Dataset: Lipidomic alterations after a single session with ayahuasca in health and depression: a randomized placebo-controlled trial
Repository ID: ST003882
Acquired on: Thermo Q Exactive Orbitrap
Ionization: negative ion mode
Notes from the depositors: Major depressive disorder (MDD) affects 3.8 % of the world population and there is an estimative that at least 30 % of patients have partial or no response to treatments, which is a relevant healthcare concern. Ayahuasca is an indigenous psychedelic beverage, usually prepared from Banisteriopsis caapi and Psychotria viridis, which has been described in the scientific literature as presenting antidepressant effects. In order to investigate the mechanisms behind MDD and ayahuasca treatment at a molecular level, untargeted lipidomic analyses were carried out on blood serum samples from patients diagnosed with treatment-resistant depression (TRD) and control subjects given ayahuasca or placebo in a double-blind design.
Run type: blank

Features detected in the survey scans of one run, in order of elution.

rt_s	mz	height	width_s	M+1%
513	461.2403	1.5e5	8	-
513	396.9837	1.3e5	7	-
513	163.0400	1.2e5	11	-
513	225.1133	1.0e5	5	-
514	141.0616	1.7e5	63	-
514	256.9463	1.7e5	12	-
514	183.0331	1.6e5	10	-
514	425.3648	1.3e5	7	-
514	431.2279	1.1e5	6	-
515	228.0456	2.2e5	19	-
515	417.3404	2.0e5	8	-
515	371.1704	1.8e5	15	-
515	330.8929	1.5e5	5	-
515	476.9857	1.3e5	7	-
515	647.5112	2.3e5	37	-
515	359.2083	1.8e5	8	-
515	616.2719	1.7e5	4	-
515	174.9927	1.5e5	9	-
515	529.2697	1.4e5	7	-
515	168.0302	1.2e5	4	-
516	375.2937	4.4e5	33	-
516	542.3007	4.3e5	36	-
516	778.5881	4.2e5	4	-
516	454.2921	3.6e5	64	-
516	141.0113	3.4e5	18	-
516	509.3588	3.0e5	11	-
516	460.3309	2.9e5	27	-
516	816.5758	2.5e5	7	-
516	660.5540	1.7e5	7	-
516	794.5699	1.6e5	6	-
516	403.1962	1.5e5	4	-
516	341.1966	1.4e5	4	-
516	516.2834	1.4e5	4	-
516	280.2365	1.3e5	7	-
516	248.0802	1.2e5	7	-
516	203.9828	1.2e5	8	-
517	203.0296	2.3e5	14	-
517	302.9991	2.0e5	29	-
517	358.9457	1.8e5	10	-
517	112.9823	1.7e5	12	-
517	360.9772	1.7e5	24	-
517	283.1918	1.6e5	13	-
517	593.5156	1.6e5	12	-
517	173.0455	1.5e5	7	-
517	202.9970	1.5e5	12	-
517	664.3218	1.4e5	6	-
517	503.2861	1.4e5	10	-
517	318.9954	1.3e5	13	-
517	229.1444	1.3e5	11	-
518	146.0248	2.5e5	23	-
518	157.0506	1.4e5	12	-
518	299.1865	1.3e5	11	-
518	331.1764	1.2e5	7	-
518	487.2096	2.1e5	16	-
518	354.0141	1.9e5	7	-
518	543.3211	1.9e5	8	-
518	144.1111	1.7e5	61	-
519	431.3375	3.1e5	6	-
519	423.3073	2.2e5	4	-
519	101.0609	1.9e5	38	-
519	280.9744	1.8e5	5	-
520	257.1031	2.1e5	14	-
520	241.1446	1.6e5	10	-
520	300.2627	1.4e5	12	-
520	751.5690	1.1e5	6	-
520	665.3172	2.4e5	28	-
520	741.2960	2.0e5	12	-
520	389.1823	1.6e5	9	-
520	470.3122	1.5e5	5	-
520	264.9463	1.3e5	6	-
520	221.0666	1.1e5	8	-
521	264.1607	3.3e5	15	-
521	457.2451	1.3e5	8	-
522	141.0112	3.5e5	6	-
522	199.0977	2.7e5	9	-
522	227.1655	2.4e5	14	-
522	537.4876	2.2e5	13	-
522	663.5301	2.2e5	17	-
522	215.1290	2.1e5	27	-
522	345.1558	1.9e5	21	-
522	431.0302	1.7e5	11	-
522	336.9101	1.7e5	19	-
523	480.3255	3.8e5	83	-
523	391.3054	3.7e5	8	-
523	659.5501	3.5e5	25	-
523	391.3159	3.4e5	46	-
523	691.5608	3.0e5	24	-
523	855.5927	2.6e5	34	-
523	418.9136	2.4e5	7	-
523	495.4424	2.4e5	9	-
523	408.2868	2.2e5	11	-
523	473.2827	2.1e5	21	-
523	359.1712	2.0e5	25	-
523	669.2571	1.9e5	30	-
523	694.2482	1.9e5	15	-
523	629.3396	1.9e5	7	-
523	633.4944	1.6e5	9	-
523	415.2332	1.6e5	18	-
523	437.0255	3.4e5	7	-
523	414.8870	3.2e5	14	-
523	801.2634	3.1e5	10	69
523	297.2802	2.7e5	44	-
523	698.3293	2.6e5	35	-
523	517.2798	2.5e5	24	-
523	172.1425	2.4e5	57	-
523	387.2033	1.9e5	11	-
523	699.4705	1.9e5	7	-
523	449.0993	1.8e5	6	-
523	375.2029	1.7e5	22	-
523	229.0450	1.7e5	8	-
523	116.5793	1.6e5	66	-
523	157.0506	1.5e5	9	-
523	226.1448	1.2e5	5	-
524	318.0368	3.5e5	9	-
524	793.5685	2.3e5	17	-
524	717.4629	2.3e5	20	-
524	257.1397	2.1e5	27	-
524	621.2629	2.1e5	29	-
524	479.3060	2.0e5	12	-
524	173.0455	1.5e5	4	-
524	291.0079	1.5e5	19	-
524	271.2286	1.2e5	9	-
524	213.0156	1.2e5	4	-
525	465.0336	3.8e5	11	-
525	374.3013	3.1e5	4	-
525	681.3018	2.9e5	13	-
525	377.0037	2.7e5	22	-
525	378.0590	2.3e5	27	-
525	300.0809	2.2e5	14	-
525	364.9857	2.2e5	40	-
525	327.2540	2.0e5	9	-
525	301.1296	1.6e5	5	-
525	509.3341	1.6e5	11	-
525	116.4532	1.5e5	29	-
525	854.5933	3.9e5	35	-
525	369.3012	2.9e5	17	-
525	228.2051	2.2e5	27	-
525	116.2040	1.8e5	53	-
525	126.9873	1.7e5	12	-
525	336.9647	1.6e5	4	-
525	183.0331	1.5e5	8	-
525	429.2506	1.2e5	7	-
526	112.9824	2.2e5	9	-
526	551.3434	2.1e5	21	-
526	617.2684	2.0e5	9	-
526	731.4778	2.0e5	40	-
526	201.0770	1.8e5	9	-
526	343.1766	1.4e5	3	-
527	586.3342	2.4e5	19	-
527	466.5778	2.1e5	14	-
527	691.3392	2.0e5	19	-
527	113.0608	2.0e5	20	-
527	273.1346	2.0e5	50	-
527	431.2282	1.7e5	7	-
527	371.1705	1.6e5	9	-
527	407.1872	1.5e5	7	-
527	180.0666	1.4e5	8	-
528	548.3145	4.4e5	10	-
528	141.0114	3.0e5	12	-
528	463.3284	2.9e5	21	-
528	116.3284	2.7e5	60	-
528	331.1399	2.2e5	25	-
528	299.1499	2.2e5	8	-
528	363.0431	2.2e5	11	-
528	625.2871	2.1e5	11	-
528	816.5755	2.0e5	9	-
528	397.3318	1.7e5	7	-
528	461.2404	1.7e5	4	-
528	411.3488	1.6e5	9	-
528	217.1083	1.5e5	14	-
528	776.6156	3.4e5	4	-
528	510.3542	2.4e5	19	-
528	373.1867	2.0e5	55	-
528	234.1581	2.0e5	106	-
528	259.1190	1.6e5	19	-
528	333.1557	1.6e5	15	-
529	465.5660	2.8e5	5	-
529	329.1605	2.3e5	22	-
529	651.2469	1.8e5	8	-
529	466.4336	1.6e5	12	-
529	301.0108	1.5e5	5	-
530	846.6211	3.8e5	14	-
530	271.1191	2.5e5	12	-
530	814.5609	2.3e5	19	-
530	270.2525	1.7e5	19	-
530	224.9930	1.6e5	14	-
530	243.1603	1.5e5	9	-
530	433.3165	1.2e5	6	-
531	257.1034	1.9e5	18	-
531	603.3068	1.8e5	19	-
531	387.2033	1.7e5	6	-
531	127.0401	1.4e5	17	-
531	637.3054	2.4e5	21	-
531	826.5978	2.3e5	27	-
531	209.0044	1.8e5	8	-
531	418.9138	1.5e5	6	-
531	134.8654	1.5e5	9	-
531	425.3648	1.5e5	6	-
532	522.2387	2.5e5	28	-
532	239.1290	2.2e5	5	-
532	496.3412	2.0e5	15	-
533	417.3409	3.1e5	30	-
533	842.5911	2.5e5	11	-
533	694.2478	2.2e5	24	-
533	664.3211	2.1e5	7	-
533	216.9194	1.9e5	11	-
533	401.2189	1.9e5	11	-
533	241.1448	1.8e5	6	-
533	485.2136	1.6e5	11	-
533	140.9731	1.5e5	11	-
533	852.6130	1.7e5	4	-
533	168.0302	1.3e5	5	-
533	200.1738	1.3e5	8	-
534	227.1654	1.9e5	6	-
534	476.9855	1.8e5	6	-
534	285.1345	1.1e5	8	-
535	465.5826	3.7e5	9	-
535	466.3541	2.2e5	9	-
535	588.3069	2.1e5	49	-
535	508.4810	2.1e5	31	-
535	183.0330	1.9e5	16	-
535	357.1923	1.7e5	12	-
535	407.2657	1.6e5	9	-
535	299.1867	1.5e5	6	-
535	203.9828	1.5e5	27	-
535	122.0329	1.4e5	11	-
535	241.1810	1.2e5	4	-
535	434.8610	2.0e5	36	-
535	229.1081	1.3e5	12	-
535	913.5569	1.2e5	5	-
535	767.2870	1.1e5	6	-
536	325.3114	3.5e5	40	-
536	563.2755	2.7e5	18	-
536	465.3713	1.8e5	9	-
536	298.2471	1.3e5	5	-
537	466.3377	3.5e5	9	-
537	162.0197	2.0e5	33	-
537	421.3002	1.7e5	11	-
537	931.5689	1.6e5	4	-
537	264.9464	1.2e5	8	-
538	141.0113	3.1e5	12	-
538	176.9811	2.1e5	12	-
538	387.2030	2.0e5	71	-
538	628.3441	1.6e5	7	-
538	454.9815	1.4e5	10	-
538	387.2748	1.3e5	4	-
538	495.3373	3.8e5	50	-
538	304.9644	2.8e5	22	-
538	484.2649	2.7e5	32	-
538	693.3017	2.6e5	34	-
538	563.2350	1.9e5	4	-
538	271.2283	1.8e5	12	-
538	605.2508	1.8e5	12	-
538	196.9944	1.6e5	15	-
538	199.1340	1.5e5	8	-
538	645.2986	1.5e5	6	-
538	465.2056	1.4e5	6	-
538	562.2892	1.3e5	5	-
538	224.9933	1.0e5	7	-
539	671.2965	3.8e5	16	-
539	563.2830	2.2e5	28	-
539	460.3309	2.1e5	31	-
539	411.3487	2.0e5	15	-
539	816.5755	1.8e5	9	-
539	371.1706	1.7e5	6	-
539	126.9873	1.6e5	12	-
539	647.5117	1.6e5	5	-
539	259.1190	1.6e5	13	-
539	213.0155	1.6e5	12	-
539	300.2627	1.6e5	9	-
539	224.0234	1.5e5	14	-
539	239.0946	1.3e5	15	-
539	377.0037	1.2e5	7	-
540	235.9537	2.3e5	14	-
540	156.9443	2.0e5	19	-
540	686.5679	1.8e5	5	-
540	301.0780	1.6e5	23	-
541	302.9992	2.0e5	4	-
541	441.0184	1.9e5	4	-
541	525.3097	3.2e5	29	-
541	637.3058	2.3e5	14	-
541	445.2682	2.2e5	4	-
541	597.2183	2.0e5	38	-
541	391.3159	1.9e5	9	-
541	558.3021	1.3e5	6	-
542	547.2961	3.3e5	16	-
542	776.6153	2.5e5	6	-
542	519.3496	2.4e5	31	-
542	778.5874	2.2e5	10	-
542	301.1657	1.8e5	12	-
542	425.3648	1.6e5	11	-
542	359.2081	1.4e5	9	-
543	465.5684	4.1e5	7	-
543	346.1774	2.5e5	4	-
543	548.2978	2.2e5	11	-
543	551.3435	1.5e5	15	-
543	269.0138	1.5e5	6	-
543	341.1961	1.5e5	6	-
543	255.1241	1.5e5	14	-
543	137.0275	4.1e5	15	-
543	367.3584	2.7e5	42	-
543	243.1239	2.1e5	79	-
543	596.2770	2.0e5	8	-
543	126.9051	2.0e5	73	-
543	625.2871	2.0e5	17	-
543	495.3181	1.9e5	22	-
543	243.1604	1.8e5	8	-
543	699.4692	1.7e5	6	-
543	403.1971	1.5e5	6	-
543	629.3010	1.4e5	6	-
543	241.1810	1.4e5	8	-
543	209.0045	1.3e5	4	-
543	617.2690	1.3e5	9	-
543	200.9453	1.2e5	14	-
543	116.0800	1.1e5	9	-
544	466.2656	2.0e5	12	-
544	431.0304	1.8e5	12	-
544	327.1451	1.6e5	8	-
544	392.9053	1.5e5	15	-
544	532.2872	1.4e5	6	-
544	375.2032	1.4e5	11	-
544	125.0972	1.3e5	8	-
545	446.2610	1.9e5	43	-
545	336.9646	1.8e5	40	-
545	318.9956	1.5e5	12	-
545	461.2408	1.3e5	8	-
546	839.5748	1.7e5	8	-
546	621.2086	2.2e5	26	-
546	146.0248	1.9e5	49	-
546	187.1342	1.5e5	13	-
546	245.1033	1.3e5	4	-
547	577.5212	1.9e5	18	-
547	711.3043	1.6e5	5	-
547	356.9651	1.6e5	6	-
547	336.9103	1.5e5	20	-
547	619.3256	1.5e5	16	-
547	173.0818	1.2e5	6	-
547	333.1556	1.2e5	4	-
547	173.0456	1.0e5	7	-
548	717.4624	1.9e5	15	-
548	216.9888	1.8e5	28	-
548	101.0608	1.7e5	5	-
549	787.5972	2.4e5	22	-
549	677.2911	2.1e5	5	-
549	603.3067	2.0e5	15	-
549	216.9176	1.8e5	78	-
549	763.5971	1.8e5	10	-
549	331.1767	1.6e5	20	-
549	275.1508	1.6e5	12	-
549	113.0609	1.2e5	4	-
549	588.3078	1.8e5	4	-
549	229.1444	1.6e5	7	-
549	276.9315	1.3e5	12	-
550	123.9021	1.7e5	64	-
550	227.1290	1.5e5	10	-
550	694.3032	1.5e5	7	-
551	387.3301	1.7e5	7	-
551	369.3016	1.7e5	9	-
551	217.0880	1.7e5	86	-
551	227.1655	1.6e5	14	-
551	221.0667	1.3e5	6	-
551	200.1739	1.2e5	4	-
551	131.0713	1.2e5	9	-
551	465.3907	1.2e5	4	-
551	252.9789	1.1e5	8	-
551	159.1026	1.5e5	7	-
551	617.2683	1.4e5	5	-
551	947.5827	1.2e5	4	-
552	157.0507	1.8e5	19	-
552	391.3059	1.6e5	9	-
552	194.9887	1.4e5	13	-
552	301.0111	1.3e5	6	-
552	314.9157	1.2e5	13	-
552	186.1136	1.0e5	4	-
553	271.2282	1.6e5	9	-
553	535.3863	1.4e5	17	-
553	298.2469	1.3e5	9	-
553	283.1554	1.1e5	6	-
554	137.0275	4.4e5	9	-
554	199.1341	1.7e5	62	-
554	285.2075	1.7e5	20	-
554	224.9930	1.6e5	51	-
554	283.1917	1.4e5	12	-
554	125.0972	1.3e5	6	-
554	171.0202	1.1e5	6	-
554	642.2638	1.8e5	11	-
554	344.9990	1.2e5	8	-
554	466.0396	1.1e5	12	-
554	545.0155	1.1e5	4	-
555	566.3798	1.7e5	18	-
555	479.3059	1.5e5	18	-
555	466.5771	1.5e5	8	-
555	196.9944	1.4e5	8	-
555	173.1184	1.4e5	7	-
555	328.9593	1.3e5	6	-
555	509.3161	1.2e5	12	-
556	669.2580	1.3e5	9	-
556	168.0302	1.1e5	9	-
556	579.5355	2.4e5	10	-
556	586.3338	2.2e5	16	-
